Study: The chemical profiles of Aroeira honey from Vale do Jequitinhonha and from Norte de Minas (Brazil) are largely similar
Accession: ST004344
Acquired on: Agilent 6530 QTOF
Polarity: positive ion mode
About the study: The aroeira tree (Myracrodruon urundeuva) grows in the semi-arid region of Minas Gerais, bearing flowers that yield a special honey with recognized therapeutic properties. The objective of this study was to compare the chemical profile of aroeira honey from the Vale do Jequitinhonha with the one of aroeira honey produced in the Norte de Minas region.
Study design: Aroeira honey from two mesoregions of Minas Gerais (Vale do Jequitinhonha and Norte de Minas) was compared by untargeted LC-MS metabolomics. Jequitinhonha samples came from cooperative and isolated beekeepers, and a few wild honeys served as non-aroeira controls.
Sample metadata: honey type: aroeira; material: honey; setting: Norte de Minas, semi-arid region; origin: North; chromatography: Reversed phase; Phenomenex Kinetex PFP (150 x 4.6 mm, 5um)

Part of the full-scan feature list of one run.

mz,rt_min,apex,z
288.124,8.82,1.3e3,-
418.160,8.82,1.1e3,-
209.116,8.82,1.8e3,-
123.118,8.82,1.6e3,-
417.163,8.83,1.5e3,-
376.103,8.83,1.3e3,-
347.085,8.83,1.2e3,-
238.977,8.84,2.1e3,-
218.082,8.84,1.6e3,-
391.172,8.84,1.2e3,-
128.144,8.84,1.2e3,-
351.100,8.84,1.1e3,-
425.148,8.85,4.4e3,1
393.298,8.85,2.3e3,-
365.106,8.85,1.8e3,-
384.194,8.85,1.2e3,-
201.122,8.85,1.1e3,-
307.152,8.86,2.3e3,-
387.144,8.86,2.3e3,-
407.138,8.86,1.7e3,-
324.139,8.86,1.5e3,-
160.992,8.86,1.4e3,-
569.186,8.86,1.3e3,-
445.161,8.86,1.2e3,-
263.026,8.86,1.2e3,-
303.016,8.86,1.2e3,-
191.003,8.86,1.1e3,-
425.052,8.87,5.1e3,-
136.076,8.87,4.9e3,-
629.093,8.87,3.6e3,1
300.978,8.87,3.2e3,-
411.162,8.87,2.2e3,-
623.076,8.87,2.2e3,-
538.139,8.87,1.9e3,1
805.133,8.87,1.8e3,-
256.951,8.87,1.7e3,-
294.032,8.87,1.7e3,-
136.051,8.87,1.6e3,-
156.033,8.87,3.7e3,-
234.032,8.87,3.2e3,-
569.148,8.87,3.2e3,-
399.153,8.87,3.1e3,-
583.133,8.87,2.5e3,1
401.074,8.87,2.3e3,-
102.506,8.87,2.0e3,-
176.040,8.87,1.9e3,-
207.031,8.87,1.8e3,-
193.017,8.87,1.7e3,-
148.990,8.87,1.6e3,-
507.202,8.87,1.6e3,-
430.164,8.87,1.4e3,-
154.522,8.87,1.4e3,-
501.049,8.87,1.4e3,-
549.109,8.87,1.3e3,-
565.124,8.87,1.3e3,-
225.002,8.87,1.1e3,-
236.985,8.88,5.3e3,-
135.044,8.88,5.1e3,-
403.070,8.88,5.0e3,1
205.030,8.88,5.0e3,-
264.980,8.88,4.2e3,1
369.082,8.88,4.2e3,1
254.951,8.88,3.9e3,-
321.095,8.88,3.2e3,-
431.068,8.88,3.1e3,-
449.073,8.88,3.0e3,1
253.029,8.88,3.0e3,-
223.001,8.88,2.2e3,-
345.149,8.88,2.1e3,-
147.984,8.88,1.9e3,-
357.115,8.88,1.6e3,-
192.992,8.88,1.5e3,-
827.112,8.88,1.4e3,1
324.135,8.88,1.3e3,-
281.024,8.88,1.2e3,-
185.035,8.88,1.2e3,-
287.112,8.89,4.3e3,1
225.035,8.89,2.8e3,-
345.144,8.89,2.4e3,-
107.050,8.89,2.0e3,-
119.051,8.89,1.4e3,-
635.107,8.89,1.3e3,-
589.117,8.89,1.3e3,-
303.010,8.89,1.3e3,-
134.037,8.89,1.1e3,-
499.144,8.90,4.5e3,1
118.981,8.90,3.5e3,-
235.028,8.90,2.4e3,-
290.128,8.90,2.0e3,-
210.962,8.90,1.8e3,-
307.147,8.90,1.8e3,-
441.297,8.90,1.5e3,-
315.149,8.90,1.4e3,-
681.224,8.90,1.2e3,1
571.150,8.90,1.2e3,-
389.171,8.91,3.3e3,-
207.092,8.91,1.7e3,-
329.171,8.91,1.7e3,-
350.119,8.91,1.4e3,-
355.129,8.91,1.4e3,-
240.975,8.91,1.3e3,-
123.098,8.91,1.3e3,-
325.118,8.92,2.5e3,-
238.980,8.92,2.2e3,-
513.162,8.92,1.2e3,-
132.081,8.93,5.3e3,1
170.073,8.93,1.3e3,-
210.985,8.93,1.2e3,-
267.119,8.93,3.5e3,-
415.185,8.93,2.5e3,-
331.127,8.93,1.6e3,-
170.996,8.93,1.1e3,-
329.114,8.94,4.0e3,1
293.100,8.94,3.9e3,1
131.932,8.94,2.4e3,-
234.033,8.94,1.8e3,-
130.065,8.95,2.7e3,-
347.117,8.95,1.8e3,-
151.075,8.96,3.3e3,-
133.065,8.96,2.6e3,-
343.131,8.96,2.0e3,-
108.058,8.96,1.8e3,-
299.102,8.96,1.8e3,-
513.157,8.96,1.5e3,-
123.081,8.96,1.3e3,-
327.202,8.97,3.0e3,-
337.090,8.97,1.5e3,-
138.964,8.97,1.3e3,-
123.096,8.97,1.2e3,-
219.050,8.97,1.1e3,-
384.158,8.98,1.3e3,-
387.155,8.98,1.1e3,-
344.228,8.98,1.1e3,-
118.065,8.99,3.3e3,-
218.118,8.99,2.1e3,-
351.133,8.99,1.9e3,1
128.049,8.99,1.8e3,-
104.049,8.99,1.1e3,-
107.073,9.00,3.5e3,-
117.058,9.00,2.6e3,-
107.085,9.00,1.9e3,-
409.156,9.00,1.1e3,-
287.111,9.01,5.1e3,-
153.129,9.01,3.9e3,1
135.117,9.01,3.1e3,-
264.123,9.01,2.9e3,-
212.132,9.01,2.8e3,-
232.135,9.02,1.9e3,-
221.117,9.02,1.3e3,-
195.156,9.03,2.0e3,-
245.136,9.04,2.7e3,-
239.127,9.04,2.4e3,-
261.115,9.04,2.3e3,-
244.942,9.04,1.7e3,-
488.156,9.04,4.7e3,-
571.231,9.04,1.1e3,-
321.098,9.05,1.4e3,-
152.982,9.05,1.1e3,-
162.113,9.06,1.1e3,-
216.125,9.06,1.1e3,-
131.163,9.07,5.3e3,-
149.063,9.07,1.2e3,-
347.089,9.07,1.2e3,-
299.103,9.08,4.8e3,1
329.113,9.08,4.4e3,-
363.163,9.08,3.3e3,-
359.162,9.08,2.8e3,1
331.131,9.08,2.5e3,-
450.195,9.08,1.7e3,-
165.093,9.08,1.2e3,-
263.140,9.09,1.4e3,-
349.097,9.09,1.3e3,-
413.173,9.09,1.2e3,-
375.154,9.09,1.1e3,-
161.060,9.09,1.2e3,-
134.941,9.09,1.2e3,-
325.117,9.10,2.2e3,-
100.934,9.10,1.4e3,-
485.161,9.10,1.1e3,-
275.146,9.11,2.3e3,-
149.096,9.11,1.4e3,-
267.118,9.12,3.9e3,1
167.107,9.12,1.9e3,-
179.073,9.12,1.1e3,-
108.080,9.13,1.5e3,-
366.115,9.14,2.2e3,-
344.133,9.14,1.8e3,-
357.117,9.14,1.3e3,-
425.206,9.14,1.1e3,-
371.171,9.14,2.3e3,-
256.098,9.14,1.8e3,-
320.184,9.14,1.4e3,-
655.232,9.14,1.3e3,-
359.128,9.14,1.2e3,-
441.804,9.14,1.1e3,-
274.107,9.15,5.4e3,-
261.127,9.15,1.4e3,-
455.155,9.16,2.2e3,-
223.096,9.16,1.6e3,-
265.025,9.16,1.5e3,-
